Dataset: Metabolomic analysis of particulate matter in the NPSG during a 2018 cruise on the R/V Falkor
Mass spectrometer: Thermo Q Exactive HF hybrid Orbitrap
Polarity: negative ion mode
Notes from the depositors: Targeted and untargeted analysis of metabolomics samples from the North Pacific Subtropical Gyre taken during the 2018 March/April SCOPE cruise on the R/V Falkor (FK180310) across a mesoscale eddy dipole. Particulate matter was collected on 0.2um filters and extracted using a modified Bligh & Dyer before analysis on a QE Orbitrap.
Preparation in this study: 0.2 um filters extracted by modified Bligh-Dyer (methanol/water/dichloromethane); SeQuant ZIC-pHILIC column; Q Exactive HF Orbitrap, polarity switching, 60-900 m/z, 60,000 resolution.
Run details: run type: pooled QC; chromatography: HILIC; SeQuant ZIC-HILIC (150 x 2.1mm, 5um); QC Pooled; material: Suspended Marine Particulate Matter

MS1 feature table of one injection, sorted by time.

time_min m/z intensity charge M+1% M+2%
11.30 171.138 1.8e5 - - -
11.30 273.099 1.1e5 - - -
11.33 60.967 5.7e5 - - -
11.33 177.040 2.3e5 - - -
11.33 257.940 1.6e5 - - -
11.33 135.944 9.4e4 - - -
11.35 112.998 1.2e5 - - -
11.35 83.993 1.1e5 - - -
11.36 60.974 1.2e5 - - -
11.36 110.933 1.1e5 - - -
11.38 135.970 2.7e5 - - -
11.38 157.086 1.3e5 - - -
11.38 160.979 9.9e4 - - -
11.38 71.013 9.1e4 - - -
11.39 256.947 1.3e5 - - -
11.39 112.922 1.2e5 - - -
11.41 237.125 9.5e4 - - -
11.42 145.051 6.8e5 - - -
11.42 133.984 6.7e5 - - -
11.42 82.029 3.8e5 - - -
11.42 110.035 2.7e5 - - -
11.42 101.023 2.6e5 - - -
11.42 96.008 1.1e5 - - -
11.42 180.958 9.3e4 - - -
11.44 60.870 5.4e5 - - -
11.45 61.017 6.1e5 - - -
11.47 65.997 2.7e5 - - -
11.47 108.019 2.1e5 - - -
11.47 231.087 1.1e5 - - -
11.48 60.979 1.0e5 - - -
11.51 77.053 2.1e5 - - -
11.51 61.009 1.8e5 - - -
11.51 60.974 1.8e5 - - -
11.51 201.113 9.6e4 - - -
11.53 191.975 2.3e5 - - -
11.53 60.957 2.1e5 - - -
11.56 134.864 9.2e4 - - -
11.57 184.007 9.7e4 - - -
11.59 99.019 1.4e5 - - -
11.59 138.019 1.1e5 - - -
11.62 192.972 2.4e5 - - -
11.62 61.027 2.2e5 - - -
11.62 114.019 1.4e5 - - -
11.62 217.108 1.2e5 - - -
11.63 118.040 4.8e5 - - -
11.63 65.013 4.7e5 - - -
11.63 130.040 4.5e5 - - -
11.63 171.067 4.2e5 - - -
11.63 134.035 3.5e5 - - -
11.63 93.008 2.2e5 - - -
11.63 144.056 1.6e5 - - -
11.66 61.114 6.5e5 - - -
11.66 60.870 6.2e5 - - -
11.66 185.082 2.0e5 - - -
11.66 60.957 1.9e5 - - -
11.66 60.979 1.6e5 - - -
11.66 160.979 1.2e5 - - -
11.66 195.030 1.0e5 - - -
11.68 129.055 3.6e5 - - -
11.68 171.015 2.1e5 - - -
11.69 118.040 5.0e5 - - -
11.69 121.051 4.5e5 - - -
11.69 157.051 3.9e5 - - -
11.69 173.082 1.7e5 - - -
11.69 117.003 1.4e5 - - -
11.69 146.035 1.2e5 - - -
11.69 137.035 1.2e5 - - -
11.69 162.066 1.1e5 - - -
11.71 289.130 1.9e5 - - -
11.74 135.982 1.1e5 - - -
11.74 125.035 1.0e5 - - -
11.77 158.008 1.4e5 - - -
11.77 61.037 1.1e5 - - -
11.78 143.107 2.9e5 - - -
11.78 136.979 1.2e5 - - -
11.80 156.942 5.2e5 - - -
11.80 132.867 3.4e5 - - -
11.80 172.976 3.0e5 - - -
11.80 198.956 1.5e5 - - -
11.80 116.019 1.2e5 - - -
11.80 127.896 9.5e4 - - -
11.81 61.017 6.1e5 - - -
11.81 60.974 1.5e5 - - -
11.83 61.114 5.5e5 - - -
11.83 60.967 5.3e5 - - -
11.83 60.870 5.2e5 - - -
11.83 129.091 1.8e5 - - -
11.83 103.039 1.4e5 - - -
11.84 128.034 1.1e5 - - -
11.86 61.009 1.4e5 - - -
11.87 61.017 4.6e5 - - -
11.87 146.072 1.7e5 - - -
11.90 86.024 2.7e5 - - -
11.90 94.913 2.0e5 - - -
11.90 96.056 1.2e5 - - -
11.92 174.941 1.2e5 - - -
11.92 93.960 1.2e5 - - -
11.92 179.056 8.8e4 - - -
11.93 117.018 3.6e5 - - -
11.93 157.086 1.1e5 - - -
